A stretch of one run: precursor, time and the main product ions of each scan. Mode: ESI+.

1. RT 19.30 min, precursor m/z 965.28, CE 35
mz:948.32 ab:999
mz:332.37 ab:962
mz:333.20 ab:722
mz:641.20 ab:714
mz:347.13 ab:710
mz:389.22 ab:653
mz:733.77 ab:488
mz:479.24 ab:484
mz:944.65 ab:415
mz:924.27 ab:396
mz:933.53 ab:386
mz:770.29 ab:335
mz:665.97 ab:321
mz:318.08 ab:245
mz:290.59 ab:245
mz:949.39 ab:230
mz:605.89 ab:216
mz:801.87 ab:204
mz:822.64 ab:193
mz:683.42 ab:189
mz:309.12 ab:186
mz:779.47 ab:175
mz:522.40 ab:153
mz:864.59 ab:148
mz:843.03 ab:146
mz:796.49 ab:146
mz:580.22 ab:140
mz:569.13 ab:140

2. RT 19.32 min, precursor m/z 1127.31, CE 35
mz:1068.56 ab:999
mz:1108.65 ab:236
mz:1069.61 ab:218
mz:997.67 ab:131
mz:866.58 ab:85
mz:977.18 ab:72
mz:996.51 ab:62
mz:1107.89 ab:51
mz:1098.53 ab:46

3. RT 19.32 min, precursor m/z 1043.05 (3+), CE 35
mz:1018.50 ab:999
mz:1008.96 ab:916
mz:989.03 ab:639
mz:1482.56 ab:565
mz:995.07 ab:506
mz:1370.87 ab:389
mz:1012.54 ab:380
mz:1428.82 ab:321
mz:957.86 ab:320
mz:1027.99 ab:317
mz:982.75 ab:304
mz:1369.96 ab:263
mz:1377.55 ab:253
mz:1006.14 ab:240
mz:1005.01 ab:232
mz:956.15 ab:232
mz:1019.50 ab:230
mz:1439.09 ab:220
mz:1508.33 ab:219
mz:1270.39 ab:218
mz:1022.82 ab:215
mz:980.24 ab:212
mz:1480.84 ab:209
mz:977.65 ab:208
mz:1332.00 ab:205
mz:1471.40 ab:204
mz:932.33 ab:203
mz:971.07 ab:201

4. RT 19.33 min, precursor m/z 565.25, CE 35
mz:507.48 ab:999
mz:543.35 ab:953
mz:332.24 ab:920
mz:473.34 ab:891
mz:525.33 ab:689
mz:331.14 ab:534
mz:419.10 ab:495
mz:470.60 ab:455
mz:519.26 ab:449
mz:506.29 ab:420
mz:468.01 ab:416
mz:323.14 ab:406
mz:403.10 ab:356
mz:484.04 ab:350
mz:421.76 ab:320
mz:514.43 ab:318
mz:541.57 ab:298
mz:505.09 ab:250
mz:164.30 ab:215
mz:430.83 ab:197
mz:544.99 ab:195
mz:433.09 ab:193
mz:556.13 ab:192
mz:435.68 ab:181
mz:547.38 ab:180
mz:469.33 ab:173
mz:360.19 ab:158
mz:370.95 ab:158

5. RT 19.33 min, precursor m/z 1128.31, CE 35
mz:1069.63 ab:999
mz:1109.59 ab:490
mz:997.28 ab:245
mz:1097.79 ab:216
mz:998.72 ab:173
mz:1110.57 ab:154
mz:1082.73 ab:136
mz:498.89 ab:118
mz:1067.49 ab:116
mz:1099.69 ab:101
mz:1068.59 ab:85
mz:1078.43 ab:82
mz:898.39 ab:62
mz:901.72 ab:60
mz:1007.52 ab:53

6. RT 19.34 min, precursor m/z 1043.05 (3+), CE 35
mz:1018.03 ab:999
mz:1012.20 ab:675
mz:989.15 ab:641
mz:1009.04 ab:594
mz:1022.08 ab:408
mz:1482.47 ab:330
mz:957.69 ab:310
mz:982.86 ab:291
mz:963.96 ab:282
mz:1005.74 ab:276
mz:1473.67 ab:257
mz:1016.53 ab:227
mz:1018.94 ab:224
mz:1369.94 ab:213
mz:981.38 ab:211
mz:1356.07 ab:206
mz:948.25 ab:205
mz:974.67 ab:203
mz:999.59 ab:194
mz:986.59 ab:194
mz:923.53 ab:192
mz:994.51 ab:182
mz:1185.74 ab:182
mz:1024.31 ab:180
mz:993.64 ab:179
mz:1450.67 ab:176
mz:1001.25 ab:167
mz:1480.38 ab:167

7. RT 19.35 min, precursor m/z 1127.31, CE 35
mz:1068.59 ab:999
mz:1069.70 ab:209
mz:1108.53 ab:182
mz:1067.69 ab:181
mz:1109.53 ab:62
mz:1040.58 ab:51
mz:979.42 ab:46
mz:1006.34 ab:46

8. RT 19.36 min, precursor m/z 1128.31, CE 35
mz:1069.73 ab:999
mz:1068.80 ab:230
mz:1070.57 ab:107
mz:1109.81 ab:84
mz:889.37 ab:73
mz:950.63 ab:73
mz:1025.12 ab:70
mz:810.50 ab:47
mz:785.60 ab:43

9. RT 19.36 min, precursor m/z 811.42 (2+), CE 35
mz:680.04 ab:999
mz:736.97 ab:889
mz:736.29 ab:756
mz:1164.46 ab:291
mz:722.64 ab:235
mz:680.91 ab:231
mz:666.53 ab:224
mz:665.80 ab:209
mz:1165.43 ab:203
mz:788.50 ab:142
mz:1221.49 ab:133
mz:1222.43 ab:128
mz:1065.41 ab:127
mz:1066.41 ab:120
mz:793.15 ab:117
mz:787.80 ab:115
mz:1166.34 ab:87
mz:727.59 ab:77
mz:723.48 ab:71
mz:994.35 ab:69
mz:308.35 ab:52
mz:995.43 ab:48
mz:728.68 ab:43
mz:1223.50 ab:43

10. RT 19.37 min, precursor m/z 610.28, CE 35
mz:448.17 ab:999
mz:397.17 ab:970
mz:398.23 ab:254
mz:577.21 ab:246
mz:449.15 ab:231
mz:195.13 ab:165
mz:365.20 ab:152
mz:436.06 ab:136
mz:368.20 ab:122
mz:236.18 ab:102
mz:578.27 ab:83
mz:366.25 ab:60

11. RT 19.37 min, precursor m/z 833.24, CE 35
mz:347.08 ab:999
mz:817.50 ab:790
mz:809.43 ab:624
mz:807.16 ab:531
mz:787.45 ab:347
mz:790.38 ab:273
mz:811.92 ab:270
mz:779.56 ab:266
mz:509.08 ab:249
mz:694.63 ab:225
mz:810.29 ab:212
mz:672.84 ab:210
mz:582.28 ab:190
mz:780.28 ab:159
mz:355.10 ab:158
mz:332.11 ab:157
mz:656.61 ab:142
mz:377.41 ab:141
mz:757.65 ab:117
mz:359.05 ab:117
mz:281.35 ab:113
mz:586.42 ab:109
mz:815.40 ab:105
mz:491.33 ab:98
mz:560.39 ab:97
mz:634.19 ab:95
mz:399.19 ab:79
mz:575.95 ab:76

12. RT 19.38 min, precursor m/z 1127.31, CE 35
mz:1068.62 ab:999
mz:1108.64 ab:255
mz:1069.60 ab:194
mz:1067.66 ab:167
mz:1109.59 ab:65
mz:1066.55 ab:49
mz:1025.12 ab:46
mz:1064.55 ab:43

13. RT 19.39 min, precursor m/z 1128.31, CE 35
mz:1069.42 ab:999
mz:1109.36 ab:698
mz:1110.40 ab:385
mz:1078.42 ab:258
mz:859.32 ab:247
mz:1070.54 ab:239
mz:413.45 ab:188
mz:950.73 ab:152
mz:1099.40 ab:140
mz:463.85 ab:119
mz:486.98 ab:113
mz:998.81 ab:107
mz:966.11 ab:101
mz:901.36 ab:88
mz:1041.68 ab:76
mz:773.34 ab:75

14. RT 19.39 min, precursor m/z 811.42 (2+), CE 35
mz:736.97 ab:999
mz:680.03 ab:930
mz:736.26 ab:721
mz:666.00 ab:327
mz:788.01 ab:287
mz:1164.45 ab:263
mz:680.93 ab:241
mz:1165.45 ab:230
mz:722.56 ab:221
mz:1221.49 ab:137
mz:1065.39 ab:116
mz:1066.37 ab:105
mz:1222.52 ab:96
mz:793.23 ab:80
mz:666.87 ab:72
mz:793.97 ab:71
mz:994.30 ab:71
mz:995.37 ab:67
mz:728.09 ab:65
mz:788.97 ab:58
mz:1166.47 ab:57
mz:737.92 ab:54
mz:308.24 ab:44
mz:780.25 ab:43

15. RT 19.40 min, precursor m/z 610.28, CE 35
mz:448.23 ab:999
mz:397.20 ab:995
mz:398.29 ab:276
mz:449.23 ab:252
mz:577.24 ab:215
mz:195.10 ab:194
mz:436.06 ab:148
mz:365.22 ab:136
mz:368.18 ab:119
mz:236.16 ab:90
mz:578.35 ab:78
mz:366.30 ab:58

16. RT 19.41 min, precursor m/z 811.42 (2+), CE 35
mz:736.56 ab:999
mz:679.80 ab:403
mz:680.44 ab:352
mz:1164.41 ab:200
mz:666.02 ab:184
mz:722.52 ab:155
mz:737.45 ab:154
mz:1165.44 ab:127
mz:788.50 ab:114
mz:1221.50 ab:95
mz:1222.50 ab:82
mz:793.16 ab:82
mz:1065.36 ab:78
mz:787.77 ab:77
mz:1066.47 ab:61
mz:727.61 ab:60
mz:994.28 ab:57
mz:666.87 ab:53
mz:1166.55 ab:49

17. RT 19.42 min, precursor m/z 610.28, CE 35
mz:448.20 ab:999
mz:397.22 ab:967
mz:398.23 ab:263
mz:449.18 ab:220
mz:577.20 ab:220
mz:195.19 ab:170
mz:436.09 ab:157
mz:365.21 ab:126
mz:368.16 ab:94
mz:578.27 ab:87
mz:236.26 ab:87
mz:366.23 ab:50

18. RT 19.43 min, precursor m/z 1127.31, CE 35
mz:1068.50 ab:999
mz:1108.53 ab:317
mz:1069.58 ab:152
mz:1109.66 ab:95
mz:1098.56 ab:65
mz:983.67 ab:63
mz:951.52 ab:57
mz:1066.97 ab:53
mz:1024.88 ab:52
mz:1078.05 ab:50
mz:1035.27 ab:47
mz:978.54 ab:41
mz:768.50 ab:41

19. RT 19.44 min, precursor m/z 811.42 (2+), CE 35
mz:680.06 ab:999
mz:736.99 ab:858
mz:736.32 ab:823
mz:1164.47 ab:307
mz:722.63 ab:251
mz:666.49 ab:199
mz:788.08 ab:186
mz:1165.43 ab:185
mz:665.81 ab:183
mz:680.99 ab:151
mz:1065.44 ab:128
mz:727.69 ab:117
mz:1221.40 ab:114
mz:1222.50 ab:114
mz:793.47 ab:110
mz:1066.44 ab:90
mz:994.29 ab:78
mz:728.62 ab:56
mz:789.09 ab:55
mz:1166.42 ab:54
mz:308.21 ab:51
mz:995.38 ab:50
mz:723.45 ab:46
mz:421.21 ab:43
mz:1223.42 ab:40

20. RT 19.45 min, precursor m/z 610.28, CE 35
mz:397.21 ab:999
mz:448.14 ab:993
mz:449.17 ab:234
mz:577.23 ab:233
mz:398.23 ab:222
mz:195.19 ab:170
mz:365.26 ab:151
mz:436.09 ab:142
mz:368.19 ab:104
mz:236.27 ab:95
mz:578.29 ab:81
mz:366.23 ab:46

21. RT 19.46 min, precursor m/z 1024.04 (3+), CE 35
mz:969.81 ab:999
mz:1455.09 ab:817
mz:1341.85 ab:506
mz:1454.24 ab:499
mz:964.32 ab:461
mz:1400.01 ab:369
mz:1003.74 ab:359
mz:999.57 ab:347
mz:970.63 ab:326
mz:1008.94 ab:318
mz:991.73 ab:290
mz:990.34 ab:284
mz:1451.21 ab:284
mz:977.79 ab:276
mz:1298.12 ab:267
mz:968.22 ab:247
mz:1424.07 ab:238
mz:960.90 ab:229
mz:998.78 ab:229
mz:1452.27 ab:228
mz:1003.10 ab:225
mz:980.98 ab:223
mz:1384.32 ab:214
mz:1399.19 ab:212
mz:1005.62 ab:199
mz:1445.71 ab:199
mz:952.12 ab:195
mz:1436.64 ab:192

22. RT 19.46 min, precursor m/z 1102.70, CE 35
mz:666.34 ab:999
mz:665.27 ab:823
mz:1084.68 ab:313
mz:648.29 ab:310
mz:1044.46 ab:235
mz:486.23 ab:217
mz:647.24 ab:199
mz:485.28 ab:155
mz:607.22 ab:96
mz:339.20 ab:94
mz:487.26 ab:84
mz:391.19 ab:81
mz:1083.95 ab:74
mz:989.50 ab:62
mz:1065.80 ab:59
mz:893.44 ab:58
mz:1043.52 ab:57
mz:608.39 ab:53
mz:892.25 ab:48
mz:633.18 ab:46
mz:504.14 ab:46
mz:971.40 ab:42

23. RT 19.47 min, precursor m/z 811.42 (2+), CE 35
mz:736.49 ab:999
mz:680.04 ab:676
mz:737.38 ab:190
mz:1164.43 ab:183
mz:788.10 ab:163
mz:666.47 ab:140
mz:1165.42 ab:138
mz:665.70 ab:127
mz:680.95 ab:119
mz:722.33 ab:104
mz:1221.46 ab:103
mz:723.00 ab:98
mz:1065.38 ab:94
mz:1222.50 ab:88
mz:727.59 ab:74
mz:793.59 ab:73
mz:1066.45 ab:60
mz:994.24 ab:53
mz:1166.52 ab:46

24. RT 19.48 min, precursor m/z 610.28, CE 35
mz:448.15 ab:999
mz:397.23 ab:990
mz:398.23 ab:294
mz:449.26 ab:237
mz:577.22 ab:229
mz:195.20 ab:185
mz:436.12 ab:147
mz:365.24 ab:129
mz:368.21 ab:105
mz:236.25 ab:97
mz:578.28 ab:77
mz:366.30 ab:42
mz:434.19 ab:41

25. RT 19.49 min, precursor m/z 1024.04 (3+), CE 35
mz:1454.24 ab:999
mz:969.55 ab:749
mz:1423.44 ab:578
mz:1003.34 ab:551
mz:964.26 ab:546
mz:998.57 ab:426
mz:986.08 ab:381
mz:948.46 ab:367
mz:1399.55 ab:340
mz:970.40 ab:320
mz:1472.37 ab:311
mz:990.64 ab:258
mz:1332.49 ab:256
mz:1290.09 ab:255
mz:994.05 ab:249
mz:967.62 ab:240
mz:1005.46 ab:235
mz:1341.39 ab:232
mz:1454.96 ab:232
mz:960.10 ab:229
mz:1250.28 ab:209
mz:953.21 ab:206
mz:976.03 ab:204
mz:1364.64 ab:204
mz:946.56 ab:197
mz:1009.04 ab:196
mz:995.25 ab:190
mz:1445.29 ab:190

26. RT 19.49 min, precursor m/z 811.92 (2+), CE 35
mz:736.74 ab:999
mz:680.20 ab:785
mz:737.45 ab:534
mz:680.92 ab:328
mz:666.58 ab:257
mz:1165.45 ab:255
mz:788.32 ab:184
mz:723.10 ab:180
mz:1222.50 ab:157
mz:1164.57 ab:132
mz:793.61 ab:121
mz:1166.42 ab:108
mz:1066.44 ab:105
mz:728.04 ab:104
mz:788.97 ab:102
mz:665.89 ab:74
mz:1065.42 ab:66
mz:1223.51 ab:63
mz:1221.40 ab:60
mz:995.46 ab:56
mz:723.93 ab:46
mz:671.64 ab:42
mz:722.43 ab:41
mz:794.48 ab:40

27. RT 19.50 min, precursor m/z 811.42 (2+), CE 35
mz:736.55 ab:999
mz:680.42 ab:516
mz:679.79 ab:280
mz:737.41 ab:250
mz:666.04 ab:229
mz:1165.47 ab:181
mz:1164.50 ab:177
mz:723.13 ab:161
mz:788.07 ab:139
mz:1222.44 ab:123
mz:793.47 ab:105
mz:722.40 ab:90
mz:1221.41 ab:85
mz:1065.42 ab:79
mz:727.91 ab:64
mz:667.01 ab:61
mz:1066.39 ab:59
mz:308.26 ab:48
mz:995.47 ab:46
mz:788.95 ab:41

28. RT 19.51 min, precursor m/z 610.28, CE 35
mz:448.16 ab:999
mz:397.21 ab:926
mz:449.24 ab:238
mz:398.26 ab:233
mz:577.18 ab:215
mz:195.08 ab:174
mz:436.12 ab:129
mz:365.23 ab:128
mz:368.20 ab:119
mz:236.17 ab:98
mz:578.20 ab:81
mz:592.27 ab:41

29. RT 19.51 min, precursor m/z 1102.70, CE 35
mz:666.20 ab:999
mz:665.24 ab:959
mz:1084.54 ab:536
mz:647.20 ab:324
mz:648.37 ab:297
mz:1044.39 ab:296
mz:486.23 ab:260
mz:485.22 ab:194
mz:892.44 ab:147
mz:607.18 ab:143
mz:608.38 ab:128
mz:504.07 ab:115
mz:339.17 ab:115
mz:971.33 ab:114
mz:487.27 ab:85
mz:505.13 ab:82
mz:989.26 ab:73
mz:1043.74 ab:63
mz:746.27 ab:59
mz:834.14 ab:56
mz:598.35 ab:54
mz:860.27 ab:54
mz:1074.30 ab:52
mz:876.29 ab:50
mz:357.38 ab:50
mz:1083.64 ab:47
mz:632.15 ab:46
mz:536.22 ab:46

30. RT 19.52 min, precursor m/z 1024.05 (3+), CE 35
mz:970.12 ab:999
mz:1399.90 ab:500
mz:1454.30 ab:428
mz:1452.32 ab:425
mz:964.04 ab:317
mz:935.61 ab:304
mz:1003.70 ab:292
mz:1341.45 ab:244
mz:902.85 ab:225
mz:995.44 ab:222
mz:1424.19 ab:221
mz:1451.21 ab:220
mz:1409.13 ab:216
mz:1423.21 ab:214
mz:1355.69 ab:213
mz:968.42 ab:212
mz:1442.81 ab:208
mz:990.69 ab:206
mz:929.43 ab:205
mz:1115.71 ab:200
mz:1342.46 ab:197
mz:1445.48 ab:194
mz:967.57 ab:193
mz:1410.74 ab:187
mz:977.67 ab:186
mz:940.78 ab:185
mz:984.17 ab:181
mz:945.13 ab:180

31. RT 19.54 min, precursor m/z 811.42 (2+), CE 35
mz:736.54 ab:999
mz:680.47 ab:498
mz:679.71 ab:378
mz:666.07 ab:271
mz:737.41 ab:259
mz:1164.46 ab:245
mz:1165.46 ab:149
mz:1221.55 ab:121
mz:788.43 ab:120
mz:723.03 ab:117
mz:1065.45 ab:114
mz:722.27 ab:108
mz:1222.45 ab:95
mz:787.69 ab:86
mz:727.64 ab:76
mz:793.13 ab:73
mz:1066.47 ab:69
mz:994.44 ab:61
mz:1166.54 ab:51
mz:793.92 ab:51
mz:666.91 ab:43

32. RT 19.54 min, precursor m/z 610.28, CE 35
mz:397.22 ab:999
mz:448.19 ab:970
mz:577.23 ab:244
mz:449.28 ab:229
mz:398.34 ab:226
mz:195.15 ab:153
mz:365.24 ab:133
mz:368.17 ab:129
mz:436.06 ab:114
mz:578.28 ab:110
mz:236.24 ab:86
mz:366.27 ab:54
mz:224.18 ab:46

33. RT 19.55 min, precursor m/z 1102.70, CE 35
mz:666.34 ab:999
mz:665.25 ab:602
mz:1084.54 ab:408
mz:1044.48 ab:299
mz:648.35 ab:207
mz:485.35 ab:188
mz:647.33 ab:182
mz:486.30 ab:162
mz:607.18 ab:104
mz:608.21 ab:75
mz:893.14 ab:63
mz:860.43 ab:62
mz:487.28 ab:56
mz:515.29 ab:53
mz:989.43 ab:52
mz:504.19 ab:48
mz:892.13 ab:48
mz:746.53 ab:45
mz:340.09 ab:44
mz:1043.78 ab:43
mz:505.30 ab:42
mz:339.20 ab:42

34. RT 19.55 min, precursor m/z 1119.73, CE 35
mz:950.43 ab:999
mz:984.56 ab:599
mz:1050.81 ab:351
mz:948.25 ab:214
mz:395.63 ab:193
mz:1066.72 ab:183
mz:875.23 ab:163
mz:1005.13 ab:162
mz:324.39 ab:132
mz:897.03 ab:91

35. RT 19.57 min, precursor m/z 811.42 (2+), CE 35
mz:736.53 ab:999
mz:680.04 ab:676
mz:737.47 ab:278
mz:666.07 ab:207
mz:1165.49 ab:200
mz:1164.47 ab:189
mz:722.62 ab:171
mz:788.11 ab:159
mz:680.87 ab:150
mz:1221.47 ab:108
mz:1065.38 ab:89
mz:1222.51 ab:77
mz:1066.39 ab:67
mz:794.03 ab:64
mz:793.14 ab:63
mz:1166.54 ab:62
mz:666.86 ab:59
mz:994.38 ab:52
mz:788.87 ab:45
mz:308.22 ab:43
mz:995.33 ab:42
mz:723.32 ab:41

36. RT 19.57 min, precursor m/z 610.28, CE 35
mz:448.16 ab:999
mz:397.21 ab:993
mz:577.28 ab:245
mz:398.22 ab:237
mz:449.26 ab:231
mz:195.12 ab:163
mz:365.22 ab:136
mz:436.13 ab:134
mz:368.22 ab:131
mz:236.13 ab:116
mz:578.30 ab:74
mz:366.32 ab:56

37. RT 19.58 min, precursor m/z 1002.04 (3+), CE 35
mz:1318.05 ab:999
mz:980.47 ab:942
mz:984.10 ab:865
mz:957.41 ab:790
mz:981.10 ab:706
mz:958.05 ab:674
mz:978.44 ab:628
mz:951.51 ab:595
mz:945.87 ab:592
mz:952.32 ab:565
mz:1435.62 ab:559
mz:921.92 ab:533
mz:916.33 ab:472
mz:1309.23 ab:446
mz:977.66 ab:424
mz:970.76 ab:406
mz:974.77 ab:373
mz:942.19 ab:372
mz:910.37 ab:350
mz:984.92 ab:347
mz:948.41 ab:345
mz:983.47 ab:296
mz:1300.74 ab:279
mz:1319.18 ab:267
mz:940.26 ab:265
mz:986.48 ab:260
mz:942.89 ab:259
mz:1309.86 ab:258

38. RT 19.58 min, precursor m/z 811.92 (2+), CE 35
mz:737.45 ab:999
mz:680.42 ab:937
mz:736.67 ab:645
mz:789.03 ab:240
mz:667.00 ab:228
mz:1165.54 ab:203
mz:1166.51 ab:165
mz:723.44 ab:157
mz:722.64 ab:132
mz:666.21 ab:130
mz:681.41 ab:120
mz:794.15 ab:109
mz:1164.67 ab:108
mz:1223.53 ab:97
mz:1066.41 ab:94
mz:728.17 ab:92
mz:1222.52 ab:92
mz:788.28 ab:92
mz:1067.43 ab:68
mz:1065.46 ab:55
mz:995.48 ab:55
mz:308.35 ab:54
mz:1221.52 ab:47
mz:729.13 ab:46
mz:793.31 ab:43
mz:996.56 ab:41

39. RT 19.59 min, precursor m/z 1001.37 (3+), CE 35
mz:983.83 ab:999
mz:951.76 ab:809
mz:921.69 ab:605
mz:1318.06 ab:557
mz:957.46 ab:534
mz:978.24 ab:489
mz:915.81 ab:468
mz:980.20 ab:417
mz:970.67 ab:402
mz:977.47 ab:360
mz:942.54 ab:358
mz:941.47 ab:349
mz:945.74 ab:347
mz:980.98 ab:323
mz:974.62 ab:304
mz:976.53 ab:286
mz:1300.95 ab:286
mz:1308.62 ab:270
mz:946.68 ab:263
mz:1427.16 ab:256
mz:1309.49 ab:249
mz:1235.47 ab:247
mz:968.30 ab:238
mz:1319.01 ab:227
mz:1382.31 ab:226
mz:947.41 ab:223
mz:1420.24 ab:222
mz:897.20 ab:215

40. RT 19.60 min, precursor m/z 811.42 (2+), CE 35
mz:736.56 ab:999
mz:680.53 ab:425
mz:679.83 ab:414
mz:666.01 ab:206
mz:1164.44 ab:199
mz:1165.47 ab:149
mz:723.02 ab:148
mz:737.53 ab:124
mz:1221.48 ab:96
mz:722.34 ab:94
mz:1065.40 ab:81
mz:787.81 ab:75
mz:788.52 ab:74
mz:1222.51 ab:65
mz:793.56 ab:63
mz:727.75 ab:60
mz:1066.38 ab:57
mz:994.33 ab:54
mz:666.90 ab:47

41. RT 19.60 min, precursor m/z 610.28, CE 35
mz:397.21 ab:999
mz:448.21 ab:993
mz:398.20 ab:258
mz:449.28 ab:239
mz:577.25 ab:237
mz:195.11 ab:186
mz:365.20 ab:133
mz:436.21 ab:109
mz:368.11 ab:92
mz:236.11 ab:88
mz:578.23 ab:83
mz:174.27 ab:43
mz:366.21 ab:41

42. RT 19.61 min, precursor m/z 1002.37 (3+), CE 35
mz:980.90 ab:999
mz:984.53 ab:926
mz:922.45 ab:585
mz:945.95 ab:487
mz:957.98 ab:484
mz:986.54 ab:479
mz:975.18 ab:466
mz:1318.40 ab:464
mz:983.81 ab:452
mz:951.80 ab:444
mz:1436.71 ab:427
mz:978.62 ab:416
mz:1420.54 ab:409
mz:921.66 ab:400
mz:952.54 ab:384
mz:935.35 ab:368
mz:970.95 ab:360
mz:941.39 ab:354
mz:916.31 ab:353
mz:1382.13 ab:275
mz:1411.07 ab:263
mz:1309.82 ab:259
mz:947.81 ab:254
mz:964.64 ab:243
mz:940.27 ab:233
mz:969.11 ab:230
mz:1319.32 ab:228
mz:976.79 ab:225

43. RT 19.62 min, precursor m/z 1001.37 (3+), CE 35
mz:984.30 ab:999
mz:1318.18 ab:650
mz:957.68 ab:645
mz:980.81 ab:618
mz:916.03 ab:540
mz:951.67 ab:486
mz:945.85 ab:368
mz:921.96 ab:351
mz:977.98 ab:319
mz:983.41 ab:316
mz:1309.60 ab:311
mz:952.54 ab:282
mz:940.27 ab:271
mz:947.19 ab:266
mz:980.16 ab:265
mz:976.97 ab:246
mz:986.21 ab:244
mz:942.60 ab:233
mz:975.23 ab:232
mz:958.83 ab:223
mz:1436.57 ab:222
mz:1428.48 ab:215
mz:1435.74 ab:210
mz:971.76 ab:210
mz:1318.94 ab:205
mz:1308.73 ab:204
mz:1420.62 ab:197
mz:961.86 ab:190

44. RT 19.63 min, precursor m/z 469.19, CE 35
mz:450.73 ab:999
mz:451.42 ab:281
mz:433.06 ab:146
mz:307.15 ab:97
mz:289.24 ab:87
mz:432.13 ab:74
mz:386.05 ab:70
mz:459.82 ab:67
mz:415.08 ab:58
mz:360.18 ab:54
mz:162.98 ab:53

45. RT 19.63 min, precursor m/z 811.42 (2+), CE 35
mz:736.59 ab:999
mz:680.18 ab:804
mz:666.11 ab:228
mz:1164.42 ab:199
mz:722.59 ab:179
mz:737.44 ab:174
mz:788.04 ab:145
mz:1165.44 ab:143
mz:1221.46 ab:107
mz:1222.48 ab:80
mz:1065.34 ab:77
mz:793.13 ab:69
mz:1066.42 ab:65
mz:1166.49 ab:59
mz:727.68 ab:53
mz:994.39 ab:47
mz:667.02 ab:41

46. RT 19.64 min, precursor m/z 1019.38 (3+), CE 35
mz:970.02 ab:999
mz:998.69 ab:941
mz:975.79 ab:875
mz:964.27 ab:740
mz:1001.90 ab:695
mz:1345.17 ab:603
mz:939.68 ab:412
mz:1336.56 ab:384
mz:1462.82 ab:383
mz:933.92 ab:344
mz:993.27 ab:342
mz:995.51 ab:313
mz:974.84 ab:301
mz:959.06 ab:291
mz:947.24 ab:283
mz:960.24 ab:281
mz:996.23 ab:276
mz:965.24 ab:270
mz:988.86 ab:269
mz:966.05 ab:262
mz:957.60 ab:260
mz:971.10 ab:260
mz:1447.79 ab:250
mz:930.38 ab:250
mz:963.43 ab:248
mz:992.67 ab:241
mz:994.54 ab:236
mz:1326.45 ab:221

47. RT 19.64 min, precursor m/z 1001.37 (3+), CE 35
mz:980.22 ab:999
mz:983.89 ab:765
mz:951.65 ab:737
mz:977.63 ab:693
mz:921.67 ab:615
mz:957.41 ab:615
mz:1309.21 ab:615
mz:945.67 ab:596
mz:970.49 ab:448
mz:1317.84 ab:446
mz:935.27 ab:336
mz:940.58 ab:305
mz:974.64 ab:278
mz:1300.47 ab:272
mz:942.28 ab:262
mz:916.15 ab:252
mz:958.04 ab:245
mz:1307.58 ab:237
mz:968.96 ab:201
mz:868.58 ab:200
mz:978.52 ab:199
mz:1309.94 ab:198
mz:946.82 ab:195
mz:925.58 ab:193
mz:976.22 ab:188
mz:1345.04 ab:185
mz:930.70 ab:184
mz:939.64 ab:181

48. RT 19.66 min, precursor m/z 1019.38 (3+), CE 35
mz:975.39 ab:999
mz:969.49 ab:908
mz:1001.86 ab:755
mz:998.98 ab:608
mz:976.08 ab:552
mz:939.90 ab:535
mz:1447.15 ab:460
mz:1345.56 ab:447
mz:970.44 ab:376
mz:988.66 ab:372
mz:965.68 ab:364
mz:994.42 ab:352
mz:964.76 ab:344
mz:1463.00 ab:296
mz:1438.59 ab:295
mz:992.92 ab:295
mz:1344.76 ab:288
mz:980.69 ab:255
mz:1002.52 ab:254
mz:958.41 ab:253
mz:998.24 ab:253
mz:915.26 ab:246
mz:1454.78 ab:242
mz:981.88 ab:239
mz:989.48 ab:238
mz:1322.33 ab:236
mz:964.10 ab:220
mz:1372.66 ab:212

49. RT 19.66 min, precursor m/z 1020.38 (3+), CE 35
mz:975.88 ab:999
mz:1002.14 ab:621
mz:1345.65 ab:531
mz:995.41 ab:514
mz:999.21 ab:448
mz:960.19 ab:395
mz:965.13 ab:345
mz:970.57 ab:341
mz:966.52 ab:335
mz:939.92 ab:329
mz:996.39 ab:314
mz:990.35 ab:309
mz:998.46 ab:277
mz:964.40 ab:275
mz:963.57 ab:267
mz:961.14 ab:247
mz:981.71 ab:236
mz:969.81 ab:223
mz:1322.68 ab:220
mz:1462.91 ab:218
mz:958.06 ab:208
mz:985.86 ab:204
mz:994.50 ab:201
mz:1337.38 ab:197
mz:993.36 ab:190
mz:956.72 ab:189
mz:1002.76 ab:182
mz:952.20 ab:178

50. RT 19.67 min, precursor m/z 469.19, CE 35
mz:450.41 ab:999
mz:451.32 ab:950
mz:433.21 ab:112
mz:432.39 ab:96
mz:415.44 ab:69
mz:294.34 ab:59
mz:306.91 ab:57
mz:353.98 ab:53
mz:330.06 ab:50
mz:376.31 ab:50
mz:428.80 ab:45
mz:378.23 ab:40

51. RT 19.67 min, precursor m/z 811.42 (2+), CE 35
mz:736.59 ab:999
mz:680.03 ab:579
mz:737.38 ab:228
mz:666.06 ab:201
mz:1164.39 ab:180
mz:1165.40 ab:155
mz:680.97 ab:151
mz:788.09 ab:149
mz:722.56 ab:146
mz:1222.49 ab:97
mz:1065.34 ab:86
mz:1221.50 ab:85
mz:1066.34 ab:62
mz:788.89 ab:59
mz:1166.40 ab:56
mz:666.89 ab:54
mz:793.91 ab:52
mz:793.07 ab:51
mz:723.50 ab:42

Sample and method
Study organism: Spinacia oleracea
Acquired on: LTQ-FT (Thermo Fisher Scientific)
Sample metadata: treatment: normal film; cultivar: Kurohaminstarland; tissue: leaf; organism: Spinacia oleracea
